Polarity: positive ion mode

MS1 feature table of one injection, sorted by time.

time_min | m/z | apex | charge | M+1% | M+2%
15.71 | 573.499 | 1.5e1 | - | - | -
15.72 | 524.514 | 5.1e1 | - | - | -
15.72 | 624.642 | 3.5e1 | - | - | -
15.72 | 223.991 | 3.4e1 | - | - | -
15.72 | 514.532 | 1.8e1 | - | - | -
15.72 | 458.475 | 1.1e1 | - | - | -
15.73 | 548.516 | 5.1e1 | - | - | -
15.73 | 616.574 | 4.2e1 | - | - | -
15.73 | 526.523 | 3.5e1 | - | - | -
15.73 | 498.490 | 2.2e1 | - | - | -
15.73 | 101.008 | 2.2e1 | - | - | -
15.73 | 103.958 | 2.2e1 | - | - | -
15.73 | 631.592 | 1.7e1 | - | - | -
15.74 | 590.559 | 4.9e1 | - | - | -
15.74 | 606.587 | 4.7e1 | - | - | -
15.75 | 554.553 | 5.1e1 | - | - | -
15.75 | 632.602 | 4.8e1 | - | - | -
15.75 | 662.655 | 3.5e1 | - | - | -
15.75 | 365.270 | 2.9e1 | - | - | -
15.75 | 366.291 | 1.6e1 | - | - | -
15.75 | 117.964 | 1.2e1 | - | - | -
15.75 | 552.549 | 5.9e1 | - | - | -
15.75 | 580.574 | 5.2e1 | - | - | -
15.75 | 508.484 | 2.8e1 | - | - | -
15.75 | 245.881 | 2.7e1 | - | - | -
15.75 | 165.995 | 2.6e1 | - | - | -
15.75 | 649.631 | 2.3e1 | - | - | -
15.75 | 674.661 | 2.1e1 | - | - | -
15.75 | 113.962 | 1.7e1 | - | - | -
15.75 | 408.361 | 1.4e1 | - | - | -
15.76 | 650.643 | 3.9e1 | 1 | 52 | -
15.76 | 565.545 | 3.9e1 | - | - | -
15.76 | 596.601 | 3.7e1 | - | - | -
15.76 | 365.265 | 3.2e1 | - | - | -
15.76 | 637.627 | 2.3e1 | - | - | -
15.77 | 610.626 | 4.2e1 | - | - | -
15.77 | 676.666 | 3.1e1 | - | - | -
15.77 | 663.650 | 2.2e1 | - | - | -
15.78 | 582.587 | 4.8e1 | - | - | -
15.78 | 520.484 | 3.2e1 | - | - | -
15.78 | 380.339 | 1.8e1 | - | - | -
15.79 | 636.632 | 4.1e1 | - | - | -
15.79 | 186.983 | 3.8e1 | - | - | -
15.79 | 591.553 | 3.4e1 | - | - | -
15.79 | 110.019 | 2.3e1 | - | - | -
15.79 | 600.417 | 1.8e1 | - | - | -
15.79 | 506.449 | 1.8e1 | - | - | -
15.79 | 704.708 | 1.7e1 | - | - | -
15.80 | 608.606 | 5.3e1 | 1 | 48 | -
15.80 | 595.602 | 3.3e1 | - | - | -
15.80 | 337.278 | 2.9e1 | - | - | -
15.80 | 555.560 | 2.3e1 | - | - | -
15.80 | 470.463 | 2.2e1 | - | - | -
15.80 | 707.475 | 1.5e1 | - | - | -
15.80 | 182.964 | 4.8e1 | - | - | -
15.80 | 528.532 | 3.0e1 | - | - | -
15.80 | 523.495 | 2.6e1 | - | - | -
15.80 | 712.673 | 1.5e1 | - | - | -
15.81 | 146.984 | 3.2e1 | - | - | -
15.81 | 570.586 | 2.3e1 | - | - | -
15.81 | 115.968 | 1.8e1 | - | - | -
15.82 | 562.532 | 4.8e1 | - | - | -
15.82 | 632.599 | 4.1e1 | - | - | -
15.82 | 510.493 | 4.1e1 | - | - | -
15.82 | 603.547 | 2.8e1 | - | - | -
15.82 | 507.269 | 2.8e1 | - | - | -
15.82 | 640.674 | 1.2e1 | - | - | -
15.83 | 620.601 | 5.2e1 | - | - | -
15.83 | 526.526 | 4.9e1 | - | - | -
15.83 | 607.423 | 4.6e1 | - | - | -
15.83 | 607.588 | 3.8e1 | - | - | -
15.83 | 223.988 | 3.1e1 | - | - | -
15.83 | 284.915 | 2.7e1 | - | - | -
15.83 | 182.194 | 2.4e1 | - | - | -
15.83 | 715.186 | 2.3e1 | - | - | -
15.83 | 102.130 | 1.5e1 | - | - | -
15.84 | 560.516 | 3.9e1 | - | - | -
15.84 | 633.608 | 3.7e1 | - | - | -
15.84 | 589.542 | 3.0e1 | - | - | -
15.84 | 492.420 | 1.7e1 | - | - | -
15.84 | 445.294 | 1.5e1 | - | - | -
15.85 | 664.654 | 4.3e1 | - | - | -
15.85 | 540.549 | 4.2e1 | - | - | -
15.85 | 555.568 | 2.9e1 | - | - | -
15.85 | 658.623 | 2.8e1 | - | - | -
15.85 | 391.282 | 1.7e1 | - | - | -
15.85 | 677.653 | 1.3e1 | - | - | -
15.85 | 726.686 | 1.3e1 | - | - | -
15.85 | 691.500 | 1.1e1 | - | - | -
15.86 | 568.579 | 5.5e1 | - | - | -
15.86 | 634.626 | 4.6e1 | - | - | -
15.86 | 660.625 | 4.4e1 | - | - | -
15.86 | 100.010 | 3.0e1 | - | - | -
15.86 | 674.663 | 2.6e1 | - | - | -
15.86 | 357.265 | 2.1e1 | - | - | -
15.86 | 101.011 | 1.9e1 | - | - | -
15.86 | 136.022 | 1.6e1 | - | - | -
15.86 | 618.586 | 5.4e1 | - | - | -
15.86 | 593.577 | 4.4e1 | - | - | -
15.86 | 579.556 | 4.1e1 | - | - | -
